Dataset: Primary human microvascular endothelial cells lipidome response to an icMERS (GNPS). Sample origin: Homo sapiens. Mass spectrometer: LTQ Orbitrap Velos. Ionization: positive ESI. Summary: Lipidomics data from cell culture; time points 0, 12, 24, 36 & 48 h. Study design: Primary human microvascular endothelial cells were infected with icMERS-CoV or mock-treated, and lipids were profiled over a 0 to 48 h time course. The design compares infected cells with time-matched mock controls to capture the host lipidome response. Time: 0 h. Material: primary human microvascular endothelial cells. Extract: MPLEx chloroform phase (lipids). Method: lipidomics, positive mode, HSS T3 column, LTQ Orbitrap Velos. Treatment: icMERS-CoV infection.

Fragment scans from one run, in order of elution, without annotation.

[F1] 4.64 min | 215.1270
#Ion m/z	I(rel)
95.125	9
97.054	100
99.078	19
121.145	13
123.059	45
137.134	9
138.144	15
155.130	17
156.133	18
157.021	9
181.183	14
187.171	9
197.097	33
198.153	10

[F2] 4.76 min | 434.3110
#Ion m/z	I(rel)
293.272	4
294.057	4
307.120	6
311.290	5
315.669	3
329.372	5
337.713	12
376.379	100
382.082	8
389.302	13
404.153	8
416.376	16
417.237	12
425.747	21

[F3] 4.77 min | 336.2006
#Ion m/z	I(rel)
97.135	22
115.002	40
121.136	16
123.136	64
169.139	13
173.052	24
243.172	12
251.171	14
261.154	17
273.180	13
291.053	47
301.216	28
318.204	100
319.118	77

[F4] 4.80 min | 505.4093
#Ion m/z	I(rel)
130.153	100
376.296	93
433.208	10
445.206	3
462.219	6
475.221	35
476.198	18
488.263	10

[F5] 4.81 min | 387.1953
#Ion m/z	I(rel)
105.070	100
123.041	2
137.057	2
181.083	7
183.063	11
195.099	10
197.078	2
255.120	16
255.157	2
313.161	8
331.130	12
387.199	49

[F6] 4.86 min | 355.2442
#Ion m/z	I(rel)
165.059	5
195.091	56
209.086	3
241.114	100
247.163	2
277.187	12
284.124	4
285.118	71
309.205	5
323.227	3
337.223	3

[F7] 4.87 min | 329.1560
#Ion m/z	I(rel)
123.124	15
137.070	29
138.047	6
181.118	18
183.044	29
195.096	16
197.111	34
237.026	5
239.194	7
251.045	14
253.032	29
255.092	100
269.247	8
311.263	17

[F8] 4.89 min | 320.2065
#Ion m/z	I(rel)
113.151	24
123.059	14
125.108	6
127.132	11
157.161	7
185.110	30
227.129	13
235.177	13
245.053	15
249.228	5
267.203	6
285.066	43
302.205	41
303.174	100

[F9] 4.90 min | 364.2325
#Ion m/z	I(rel)
209.256	6
251.252	7
277.139	7
291.235	5
295.262	14
302.272	6
305.250	12
307.219	11
319.167	11
320.224	100
321.217	5
333.366	6
347.292	73
348.320	20

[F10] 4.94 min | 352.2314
#Ion m/z	I(rel)
97.052	30
99.048	16
101.055	29
111.042	16
113.053	58
123.091	14
131.095	10
137.182	9
171.085	12
255.248	16
278.283	20
289.126	100
334.296	72
335.319	14

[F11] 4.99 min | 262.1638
#Ion m/z	I(rel)
148.075	13
149.059	57
150.063	9
161.097	8
188.105	29
202.121	55
204.101	40
216.147	37
220.133	9
230.117	100
234.074	21
239.026	8
244.144	23
246.131	16

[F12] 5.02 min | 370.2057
#Ion m/z	I(rel)
89.109	8
133.091	9
177.181	18
221.042	7
251.756	4
265.242	23
271.212	3
310.317	3
325.405	3
338.334	4
352.325	16
353.215	100
354.260	3
361.912	8

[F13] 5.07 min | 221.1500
#Ion m/z	I(rel)
99.022	100
121.073	5
123.157	7
125.009	6
149.115	7
151.124	5
161.125	17
163.158	14
165.046	41
175.145	12
177.160	5
179.120	17
193.219	12
203.144	74

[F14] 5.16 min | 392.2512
#Ion m/z	I(rel)
207.113	3
290.183	3
292.202	2
307.184	2
308.196	100
374.243	51
392.253	50

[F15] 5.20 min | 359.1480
#Ion m/z	I(rel)
91.054	68
105.033	5
275.179	2
302.185	100
303.189	65
343.225	2

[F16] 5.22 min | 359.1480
#Ion m/z	I(rel)
91.034	23
97.017	12
104.983	4
126.962	33
145.027	21
219.113	7
231.102	7
249.034	30
251.067	100
267.049	50
271.168	7
302.155	54
303.194	70
341.191	37

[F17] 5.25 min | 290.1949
#Ion m/z	I(rel)
127.125	19
149.053	5
169.169	11
171.136	12
185.191	9
216.131	16
221.267	22
227.061	43
234.178	7
245.116	19
255.107	24
262.263	6
272.221	41
273.123	100

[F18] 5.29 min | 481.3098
#Ion m/z	I(rel)
123.104	9
157.068	18
181.099	7
215.200	8
349.247	5
353.199	5
369.208	34
387.253	34
405.190	60
421.262	7
423.281	37
451.332	5
463.308	54
464.286	100

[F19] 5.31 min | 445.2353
#Ion m/z	I(rel)
123.041	24
137.057	21
181.083	78
183.062	28
195.099	100
237.146	25
239.125	48
253.140	85
255.120	18
297.166	21
311.182	17
313.161	43
371.204	48
445.239	51

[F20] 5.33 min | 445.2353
#Ion m/z	I(rel)
137.011	16
181.154	29
195.086	77
237.151	12
239.105	16
253.114	58
255.101	11
297.217	10
311.187	38
313.161	44
371.195	100
385.280	24
415.200	13
427.261	14

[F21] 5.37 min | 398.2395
#Ion m/z	I(rel)
297.214	22
335.385	18
338.370	20
351.285	15
352.350	17
353.215	40
363.208	31
366.274	29
380.279	100
381.278	83

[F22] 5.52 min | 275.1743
#Ion m/z	I(rel)
131.087	9
153.112	3
171.177	4
200.988	2
213.026	4
216.235	4
218.244	3
220.124	8
234.197	3
241.105	8
248.070	3
258.217	19
259.135	100
259.779	2

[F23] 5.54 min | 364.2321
#Ion m/z	I(rel)
97.124	7
113.056	24
123.149	9
140.174	6
280.144	6
290.245	17
292.300	5
301.045	12
304.330	10
306.348	6
319.219	19
328.287	5
346.244	100
347.239	26

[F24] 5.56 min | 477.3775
#Ion m/z	I(rel)
102.135	100
209.197	4
269.221	3
271.091	4
345.270	3
376.426	17
377.381	7
378.352	4
403.325	4
419.264	4
447.361	2
459.480	11
460.411	7
468.348	4

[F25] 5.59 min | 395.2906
#Ion m/z	I(rel)
123.080	2
123.116	2
140.144	3
143.117	2
223.091	2
307.148	3
308.193	4
309.199	3
310.202	5
311.205	9
325.196	3
350.208	8
377.251	7
378.265	100

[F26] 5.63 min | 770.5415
#Ion m/z	I(rel)
393.204	14
395.294	46
629.563	20
712.630	16
718.590	24
725.244	20
735.669	30
739.253	32
740.781	45
741.466	15
752.392	59
753.527	100
761.491	17
762.442	29

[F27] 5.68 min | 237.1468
#Ion m/z	I(rel)
139.072	16
149.059	12
155.067	8
167.067	100
179.106	5
179.143	3
181.049	7
193.086	9
209.081	41
209.151	8
219.101	4
219.138	36
219.174	7
237.146	74

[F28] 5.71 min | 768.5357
#Ion m/z	I(rel)
248.095	7
374.171	6
375.253	8
376.284	15
392.278	37
393.237	100
393.859	6
491.346	4
627.727	9
708.416	4
733.546	8
738.423	10
750.487	28
751.535	38

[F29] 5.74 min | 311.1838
#Ion m/z	I(rel)
123.125	12
179.168	5
195.182	14
223.185	5
237.105	11
251.120	14
253.186	12
255.017	14
265.180	12
275.131	9
279.104	7
283.277	6
293.182	100
294.153	5

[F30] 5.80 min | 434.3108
#Ion m/z	I(rel)
99.122	7
181.196	6
321.231	4
333.234	5
337.302	5
353.299	4
371.210	11
375.430	4
376.276	100
388.304	6
389.219	51
399.251	10
416.454	31
417.309	20

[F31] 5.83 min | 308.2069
#Ion m/z	I(rel)
180.138	3
207.102	100
208.237	3
224.111	53
225.115	9
234.297	3
253.200	3
263.208	4
272.336	4
273.199	9
276.091	3
277.295	3
290.236	55
291.177	45

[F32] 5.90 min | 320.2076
#Ion m/z	I(rel)
97.081	12
99.054	18
115.124	10
125.075	15
143.085	11
157.180	12
185.131	14
195.160	18
227.154	20
245.117	14
274.192	10
285.163	27
302.225	60
303.175	100

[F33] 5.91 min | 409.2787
#Ion m/z	I(rel)
123.104	6
277.279	6
292.248	8
293.218	23
309.335	9
333.362	6
335.228	8
336.270	6
349.293	16
351.348	8
363.283	7
364.326	10
391.260	59
392.273	100

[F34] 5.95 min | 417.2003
#Ion m/z	I(rel)
227.178	10
287.225	11
303.325	9
329.272	28
347.257	9
357.337	14
359.266	12
370.198	9
372.257	22
381.403	17
385.261	18
387.299	30
399.249	100
400.208	30

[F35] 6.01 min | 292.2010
#Ion m/z	I(rel)
209.128	100
210.098	37
218.102	8
219.278	7
221.115	54
235.122	16
236.217	13
247.098	8
249.234	5
260.238	6
261.285	9
262.141	67
274.178	80
275.133	56

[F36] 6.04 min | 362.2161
#Ion m/z	I(rel)
99.082	17
113.126	16
123.137	13
271.246	8
293.185	8
299.120	19
302.236	15
304.254	11
306.160	18
316.250	12
317.294	23
327.293	27
344.227	100
345.182	72

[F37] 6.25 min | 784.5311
#Ion m/z	I(rel)
199.245	5
377.383	5
392.418	4
393.355	21
408.404	7
409.287	100
599.591	10
686.795	4
697.517	8
749.505	9
754.838	22
766.567	23
767.616	31
784.541	14

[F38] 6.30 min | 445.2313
#Ion m/z	I(rel)
239.175	29
249.125	25
255.180	66
269.116	24
313.217	69
329.223	59
371.277	71
385.243	100
387.248	34
413.241	29
415.257	38
427.350	91
428.270	33
429.161	46

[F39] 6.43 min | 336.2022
#Ion m/z	I(rel)
123.066	7
179.007	6
221.196	5
235.147	8
249.180	6
253.137	6
263.154	5
277.255	7
279.145	12
291.311	6
292.225	12
301.235	8
319.258	100
320.234	50

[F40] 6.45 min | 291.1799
#Ion m/z	I(rel)
149.112	14
163.141	9
169.136	10
179.102	13
209.169	16
221.183	31
231.177	11
233.192	15
235.123	59
245.212	11
255.172	15
263.225	9
273.184	100
274.303	12

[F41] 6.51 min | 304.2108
#Ion m/z	I(rel)
99.062	15
111.093	16
113.053	22
123.079	16
125.146	17
169.105	43
211.077	73
234.261	14
237.159	15
251.242	28
269.217	35
277.220	30
286.203	95
287.170	100

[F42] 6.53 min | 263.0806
#Ion m/z	I(rel)
113.081	8
123.096	7
141.125	28
149.059	30
175.129	5
177.124	5
189.109	15
201.208	6
205.243	10
207.234	5
217.143	21
227.201	5
235.156	16
245.172	100

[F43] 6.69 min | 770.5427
#Ion m/z	I(rel)
393.457	25
394.437	37
395.305	47
485.451	13
634.712	12
712.508	22
717.667	19
734.517	17
735.600	41
740.958	63
752.354	39
753.445	100
754.527	14
762.011	28

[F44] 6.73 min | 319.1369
#Ion m/z	I(rel)
149.051	12
219.110	10
233.132	7
235.250	7
249.142	39
251.149	8
261.167	15
263.234	8
273.087	94
277.171	9
283.189	9
291.276	7
301.196	100
302.154	13

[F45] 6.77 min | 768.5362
#Ion m/z	I(rel)
292.323	4
293.303	9
374.440	5
376.299	34
377.265	15
392.244	76
393.213	100
526.413	3
713.017	5
738.823	9
749.603	4
750.646	16
751.594	46
760.627	5

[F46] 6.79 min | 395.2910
#Ion m/z	I(rel)
123.117	3
140.143	4
149.060	4
277.182	4
279.155	8
308.192	3
309.201	6
310.202	9
311.205	14
321.201	3
350.208	4
377.252	10
378.265	100
395.287	18

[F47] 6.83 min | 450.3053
#Ion m/z	I(rel)
99.043	8
157.139	9
366.304	9
369.275	10
376.246	23
377.314	56
387.254	16
392.157	93
393.034	9
394.072	24
405.215	15
415.259	12
432.272	59
433.243	100

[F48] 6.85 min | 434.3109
#Ion m/z	I(rel)
113.122	4
123.115	9
169.109	5
292.257	5
333.179	35
350.393	4
371.216	5
376.297	100
388.282	18
389.243	64
399.293	11
406.343	5
416.293	45
417.195	17

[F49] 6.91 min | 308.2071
#Ion m/z	I(rel)
109.094	7
123.132	9
193.107	7
195.138	12
207.135	10
208.133	7
221.087	46
249.185	14
251.183	16
253.134	75
263.206	17
273.159	18
277.112	40
291.197	100

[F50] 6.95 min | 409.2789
#Ion m/z	I(rel)
292.267	41
293.193	100
309.199	6
332.279	8
333.249	34
335.269	5
336.251	5
349.241	8
351.246	6
361.309	18
362.280	5
364.246	5
391.330	38
392.276	73

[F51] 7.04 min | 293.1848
#Ion m/z	I(rel)
123.110	3
147.161	2
209.138	14
210.160	6
219.106	2
233.262	3
235.244	3
237.122	3
239.178	3
247.225	2
251.142	2
257.267	6
275.174	30
293.188	100

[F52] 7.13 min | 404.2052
#Ion m/z	I(rel)
341.257	3
359.168	9
369.287	4
376.239	4
386.226	11
387.221	100

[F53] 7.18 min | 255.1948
#Ion m/z	I(rel)
107.085	9
109.101	17
123.117	7
154.086	7
177.163	10
179.143	7
191.179	26
195.065	11
195.138	57
209.190	28
219.174	30
223.097	21
227.092	22
237.185	100

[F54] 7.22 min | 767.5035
#Ion m/z	I(rel)
308.226	3
374.321	10
376.280	6
391.426	7
392.237	100
392.920	2
648.635	3
749.592	11
750.613	11

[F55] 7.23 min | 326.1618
#Ion m/z	I(rel)
207.175	9
228.160	9
243.141	34
250.987	8
252.121	7
268.205	9
280.205	16
281.250	20
284.232	10
291.280	10
294.093	16
307.215	12
308.230	100
309.209	50

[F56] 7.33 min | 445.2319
#Ion m/z	I(rel)
239.205	18
253.243	15
255.187	18
329.362	22
371.286	37
377.368	18
385.244	20
387.247	20
399.222	18
401.240	25
415.082	17
427.330	100
428.279	42
429.152	42

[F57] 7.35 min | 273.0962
#Ion m/z	I(rel)
149.133	2
203.047	11
213.063	100
215.161	4
217.068	4
231.232	4
245.174	4
255.116	14
256.158	2

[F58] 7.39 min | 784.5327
#Ion m/z	I(rel)
199.133	40
393.234	15
407.268	11
408.361	16
409.287	80
599.679	13
606.585	10
686.659	9
699.393	10
724.315	13
749.501	22
754.813	100
766.558	46
767.559	58

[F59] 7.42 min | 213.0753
#Ion m/z	I(rel)
99.092	2
123.159	2
139.054	3
153.164	3
155.200	3
157.034	2
167.073	55
185.067	100
195.161	35
196.217	3

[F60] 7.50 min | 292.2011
#Ion m/z	I(rel)
131.091	18
209.156	100
210.209	54
219.201	10
221.131	22
222.229	9
235.214	12
236.167	25
246.300	9
260.278	9
264.231	9
273.309	14
274.199	76
275.215	82
